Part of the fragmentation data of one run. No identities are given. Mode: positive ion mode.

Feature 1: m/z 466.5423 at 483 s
Product m/z | abundance [%]
:-: | :-:
177.159 | 65.2
223.136 | 68.1
232.096 | 87.0
345.999 | 78.3
382.164 | 65.2
398.264 | 76.8
454.409 | 73.9
463.310 | 100.0
464.247 | 66.7
464.267 | 72.5

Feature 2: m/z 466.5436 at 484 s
Product m/z | abundance [%]
:-: | :-:
255.070 | 33.8
277.202 | 35.1
313.673 | 33.8
388.217 | 56.3
424.195 | 33.1
463.298 | 100.0
463.763 | 33.1
463.796 | 40.4
464.301 | 46.3
464.730 | 35.1

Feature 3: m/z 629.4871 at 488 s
Product m/z | abundance [%]
:-: | :-:
169.099 | 3.6
198.234 | 3.5
307.222 | 37.6
308.232 | 5.8
345.239 | 100.0
346.244 | 21.1
346.308 | 3.8
347.241 | 10.1
348.254 | 4.7
555.816 | 3.4

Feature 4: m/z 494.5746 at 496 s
Product m/z | abundance [%]
:-: | :-:
157.124 | 51.1
203.131 | 62.8
209.111 | 70.2
215.038 | 52.1
246.122 | 53.2
288.919 | 100.0
307.227 | 76.6
451.203 | 86.2
492.322 | 56.4
492.551 | 54.3

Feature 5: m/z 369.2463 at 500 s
Product m/z | abundance [%]
:-: | :-:
119.089 | 100.0
149.128 | 88.1
223.175 | 89.9
225.117 | 86.5
263.918 | 86.5
277.195 | 83.1
293.216 | 88.1
327.872 | 98.3
367.208 | 79.7
367.239 | 89.9

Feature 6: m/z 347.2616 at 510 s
Product m/z | abundance [%]
:-: | :-:
135.119 | 10.4
149.057 | 6.4
183.965 | 6.3
191.143 | 6.2
245.171 | 6.7
247.208 | 19.6
285.217 | 8.5
303.229 | 12.9
345.142 | 7.7
345.238 | 100.0

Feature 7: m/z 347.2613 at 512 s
Product m/z | abundance [%]
:-: | :-:
133.106 | 32.5
193.150 | 35.1
247.204 | 31.1
251.147 | 32.5
285.225 | 37.2
287.145 | 34.5
303.236 | 35.1
345.156 | 70.3
345.200 | 39.2
345.241 | 100.0

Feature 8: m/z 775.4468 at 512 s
Product m/z | abundance [%]
:-: | :-:
158.965 | 6.8
223.133 | 3.7
399.209 | 100.0
399.317 | 4.0
400.214 | 32.8
401.204 | 18.0
424.888 | 4.0
519.351 | 3.8
771.508 | 4.3
772.478 | 4.6

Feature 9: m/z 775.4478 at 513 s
Product m/z | abundance [%]
:-: | :-:
135.005 | 5.5
243.072 | 4.3
312.859 | 4.8
321.235 | 5.6
347.255 | 4.5
399.210 | 100.0
400.214 | 25.6
401.207 | 11.9
402.206 | 10.9
477.152 | 4.4

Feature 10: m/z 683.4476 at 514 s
Product m/z | abundance [%]
:-: | :-:
300.241 | 7.1
307.227 | 9.4
385.170 | 5.8
398.938 | 7.7
399.208 | 100.0
400.210 | 38.1
401.205 | 26.5
402.202 | 6.2
440.253 | 5.8
475.939 | 6.8

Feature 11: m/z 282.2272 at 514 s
Product m/z | abundance [%]
:-: | :-:
95.085 | 24.3
123.081 | 30.6
134.096 | 94.8
135.100 | 51.8
147.125 | 27.5
163.143 | 24.3
189.162 | 90.7
207.170 | 100.0
210.124 | 28.5
253.220 | 42.5

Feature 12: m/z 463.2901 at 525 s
Product m/z | abundance [%]
:-: | :-:
115.952 | 85.5
179.005 | 89.1
185.130 | 87.3
219.093 | 92.8
242.278 | 80.0
243.944 | 80.0
277.852 | 87.3
324.117 | 100.0
334.155 | 90.9
382.167 | 83.6

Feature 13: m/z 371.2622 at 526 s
Product m/z | abundance [%]
:-: | :-:
94.066 | 36.3
192.981 | 36.3
238.061 | 34.2
278.140 | 37.7
295.220 | 35.6
301.206 | 100.0
307.228 | 56.2
356.065 | 45.9
369.192 | 56.2
369.235 | 56.2

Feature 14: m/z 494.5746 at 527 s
Product m/z | abundance [%]
:-: | :-:
105.066 | 49.2
226.948 | 100.0
270.316 | 100.0
273.151 | 42.3
362.931 | 57.8
436.303 | 43.1
454.014 | 49.2
492.193 | 50.0
492.285 | 70.7
492.554 | 56.9

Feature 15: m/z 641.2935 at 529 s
Product m/z | abundance [%]
:-: | :-:
151.115 | 22.7
177.119 | 21.0
223.121 | 18.9
290.064 | 17.1
308.218 | 18.9
367.114 | 17.8
372.172 | 19.9
571.878 | 17.1
639.267 | 25.9
639.405 | 100.0

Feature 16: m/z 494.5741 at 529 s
Product m/z | abundance [%]
:-: | :-:
187.112 | 45.8
196.104 | 52.1
211.134 | 57.3
213.145 | 52.1
226.945 | 100.0
242.284 | 43.7
244.896 | 43.7
288.924 | 51.0
423.924 | 45.8
492.547 | 59.4

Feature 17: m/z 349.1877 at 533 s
Product m/z | abundance [%]
:-: | :-:
145.065 | 7.1
203.182 | 6.4
207.176 | 8.8
218.169 | 6.1
303.051 | 5.9
307.216 | 6.2
332.121 | 6.2
347.150 | 7.5
347.255 | 19.4
349.183 | 100.0

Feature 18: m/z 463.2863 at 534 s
Product m/z | abundance [%]
:-: | :-:
165.067 | 98.3
274.725 | 83.6
283.185 | 70.5
297.094 | 95.1
314.847 | 70.5
325.143 | 86.9
370.994 | 78.7
421.837 | 73.8
425.150 | 75.4
461.761 | 100.0

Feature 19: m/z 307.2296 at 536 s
Product m/z | abundance [%]
:-: | :-:
149.021 | 15.3
184.882 | 8.6
230.994 | 9.8
237.179 | 10.0
241.081 | 9.6
241.861 | 8.8
258.297 | 9.0
275.040 | 9.0
298.290 | 9.4
305.154 | 100.0

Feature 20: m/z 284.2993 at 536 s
Product m/z | abundance [%]
:-: | :-:
99.057 | 33.1
99.077 | 41.9
109.103 | 36.2
163.148 | 33.1
165.159 | 54.4
189.164 | 93.8
207.173 | 100.0
208.180 | 78.8
249.255 | 33.7
268.304 | 45.6

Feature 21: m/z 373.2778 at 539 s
Product m/z | abundance [%]
:-: | :-:
164.054 | 64.6
177.071 | 58.5
205.076 | 57.3
230.102 | 58.5
233.067 | 62.2
324.218 | 58.5
333.268 | 61.0
340.216 | 100.0
371.214 | 98.8
371.253 | 59.8

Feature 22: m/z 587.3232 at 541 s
Product m/z | abundance [%]
:-: | :-:
307.225 | 10.4
339.133 | 100.0
340.139 | 33.0
341.138 | 8.0
377.172 | 7.0
378.182 | 7.8
424.194 | 13.7
428.210 | 22.1
429.184 | 7.1
429.214 | 18.0

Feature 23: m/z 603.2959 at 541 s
Product m/z | abundance [%]
:-: | :-:
184.892 | 6.8
265.969 | 8.9
355.109 | 100.0
356.110 | 29.1
357.106 | 27.1
358.109 | 8.5
444.183 | 42.4
445.181 | 22.3
446.185 | 6.5
603.298 | 9.1

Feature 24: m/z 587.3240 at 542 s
Product m/z | abundance [%]
:-: | :-:
151.072 | 5.4
307.221 | 4.9
319.128 | 3.3
339.135 | 100.0
340.138 | 15.6
428.209 | 23.9
429.211 | 11.3

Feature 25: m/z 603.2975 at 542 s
Product m/z | abundance [%]
:-: | :-:
158.961 | 10.0
167.048 | 12.9
169.045 | 5.4
289.181 | 7.4
340.262 | 5.2
355.109 | 100.0
356.109 | 17.5
357.109 | 17.4
444.181 | 34.5
445.191 | 13.5

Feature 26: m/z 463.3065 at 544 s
Product m/z | abundance [%]
:-: | :-:
109.104 | 52.4
161.133 | 55.9
167.065 | 100.0
168.070 | 46.4
226.952 | 55.9
270.320 | 53.6
333.199 | 73.8
442.063 | 50.0
449.299 | 66.7
461.317 | 90.5

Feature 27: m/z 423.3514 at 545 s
Product m/z | abundance [%]
:-: | :-:
105.068 | 26.1
115.035 | 34.4
137.083 | 28.0
137.132 | 26.1
165.050 | 27.4
288.921 | 100.0
401.399 | 29.3
420.321 | 29.3
421.131 | 27.4
421.225 | 55.4

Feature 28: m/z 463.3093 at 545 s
Product m/z | abundance [%]
:-: | :-:
140.040 | 29.0
148.928 | 33.3
167.068 | 100.0
209.976 | 29.0
219.085 | 29.7
230.924 | 37.7
308.128 | 39.8
323.212 | 29.7
419.181 | 31.9
428.169 | 31.2

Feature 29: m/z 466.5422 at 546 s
Product m/z | abundance [%]
:-: | :-:
129.985 | 47.7
167.069 | 77.3
243.289 | 47.7
270.313 | 64.8
312.944 | 50.0
400.977 | 50.0
463.280 | 100.0
463.770 | 51.1
464.304 | 53.4
464.782 | 56.8

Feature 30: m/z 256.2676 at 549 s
Product m/z | abundance [%]
:-: | :-:
93.086 | 45.2
146.056 | 53.9
153.135 | 55.8
167.163 | 46.2
167.920 | 47.1
169.155 | 45.2
172.169 | 60.6
189.098 | 56.7
191.184 | 100.0
211.133 | 45.2

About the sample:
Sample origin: Cyanobacteria
Acquired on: maXis
Preparation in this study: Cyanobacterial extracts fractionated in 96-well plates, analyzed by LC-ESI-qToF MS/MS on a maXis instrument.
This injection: method: LC-ESI-qToF MS/MS, maXis
Dataset: Cyanobacteria
Repository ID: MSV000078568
